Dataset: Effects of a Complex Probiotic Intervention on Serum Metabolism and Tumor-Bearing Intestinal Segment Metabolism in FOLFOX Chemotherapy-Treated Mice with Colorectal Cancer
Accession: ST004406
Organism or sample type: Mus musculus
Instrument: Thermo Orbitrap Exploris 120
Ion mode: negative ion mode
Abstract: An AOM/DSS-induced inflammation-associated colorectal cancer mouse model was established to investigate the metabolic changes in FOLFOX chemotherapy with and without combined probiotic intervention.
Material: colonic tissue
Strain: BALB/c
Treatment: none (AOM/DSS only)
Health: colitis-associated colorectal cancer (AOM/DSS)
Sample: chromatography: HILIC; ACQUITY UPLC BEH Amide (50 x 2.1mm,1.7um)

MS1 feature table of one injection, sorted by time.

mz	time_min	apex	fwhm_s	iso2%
176.038	1.62	2.9e5	4	-
764.597	1.62	2.3e5	4	-
867.657	1.62	1.7e5	5	-
843.658	1.62	1.6e5	4	-
321.067	1.63	3.5e5	13	-
131.034	1.63	3.3e5	15	-
844.615	1.63	2.2e5	5	-
739.550	1.63	2.0e5	4	-
429.260	1.63	1.6e5	5	-
817.595	1.63	1.1e5	3	-
296.045	1.63	1.0e5	9	-
241.216	1.63	1.0e5	28	-
870.630	1.63	9.0e4	3	-
94.980	1.64	5.5e5	38	-
273.006	1.64	5.5e5	5	-
325.183	1.64	4.9e5	35	-
333.111	1.64	4.5e5	4	-
236.991	1.64	4.4e5	16	-
294.049	1.64	3.1e5	12	-
396.107	1.64	3.0e5	3	-
819.605	1.64	1.9e5	5	-
841.642	1.64	1.8e5	4	-
172.097	1.64	1.6e5	4	-
248.079	1.64	1.1e5	26	-
115.003	1.65	4.7e5	43	-
219.977	1.65	4.1e5	17	-
196.001	1.65	3.2e5	33	-
159.029	1.65	2.5e5	37	-
283.190	1.65	2.4e5	5	-
818.598	1.65	2.1e5	5	-
195.932	1.65	1.5e5	21	-
138.016	1.65	1.4e5	19	-
159.965	1.65	1.2e5	21	-
403.083	1.65	1.1e5	5	-
275.044	1.65	1.0e5	25	-
181.952	1.65	9.7e4	5	-
612.313	1.65	9.3e4	9	-
225.926	1.66	5.6e5	22	-
199.037	1.66	5.3e5	4	-
206.974	1.66	3.8e5	6	-
177.040	1.66	3.5e5	37	-
208.061	1.66	2.5e5	4	-
222.951	1.66	2.4e5	7	-
176.980	1.66	2.4e5	29	-
243.898	1.66	2.3e5	7	-
203.999	1.66	2.3e5	15	-
815.625	1.66	2.2e5	4	-
163.061	1.66	2.0e5	4	-
179.955	1.66	1.9e5	17	-
227.201	1.66	1.8e5	32	-
201.034	1.66	1.7e5	4	-
620.427	1.66	1.5e5	3	-
406.826	1.66	1.4e5	5	-
279.083	1.66	1.1e5	3	-
323.072	1.66	9.4e4	31	-
211.952	1.66	9.3e4	3	-
194.955	1.66	9.3e4	12	-
143.991	1.67	4.6e5	23	-
192.958	1.67	2.4e5	29	-
231.943	1.67	1.5e5	19	-
299.005	1.67	1.5e5	11	-
346.054	1.67	1.2e5	8	-
178.978	1.67	1.1e5	25	-
237.992	1.67	9.9e4	11	-
397.994	1.67	9.7e4	6	-
245.894	1.67	9.1e4	4	-
383.075	1.67	8.8e4	4	-
417.871	1.67	8.6e4	5	-
156.001	1.67	8.2e4	20	-
417.320	1.67	8.1e4	7	-
792.584	1.68	7.6e5	4	13
790.570	1.68	6.1e5	3	-
172.957	1.68	3.7e5	17	-
594.412	1.68	3.0e5	3	-
154.947	1.68	2.9e5	17	-
285.206	1.68	2.6e5	5	-
429.061	1.68	2.4e5	5	-
258.072	1.68	2.1e5	12	-
380.028	1.68	1.9e5	7	-
597.387	1.68	1.8e5	3	-
296.099	1.68	1.7e5	5	-
101.980	1.68	1.5e5	13	-
561.168	1.68	1.0e5	5	-
95.976	1.68	1.0e5	27	-
789.610	1.69	1.2e6	4	-
787.595	1.69	9.8e5	4	-
386.075	1.69	5.9e5	13	-
441.239	1.69	5.2e5	5	31
275.031	1.69	3.5e5	3	-
487.266	1.69	3.0e5	5	-
253.049	1.69	2.7e5	3	-
468.259	1.69	2.7e5	5	-
151.039	1.69	2.6e5	4	-
366.134	1.69	2.5e5	13	-
87.045	1.69	2.4e5	19	-
351.083	1.69	1.7e5	9	-
272.056	1.69	1.7e5	3	-
283.027	1.69	1.5e5	14	-
463.222	1.69	1.4e5	3	-
404.116	1.69	1.3e5	5	-
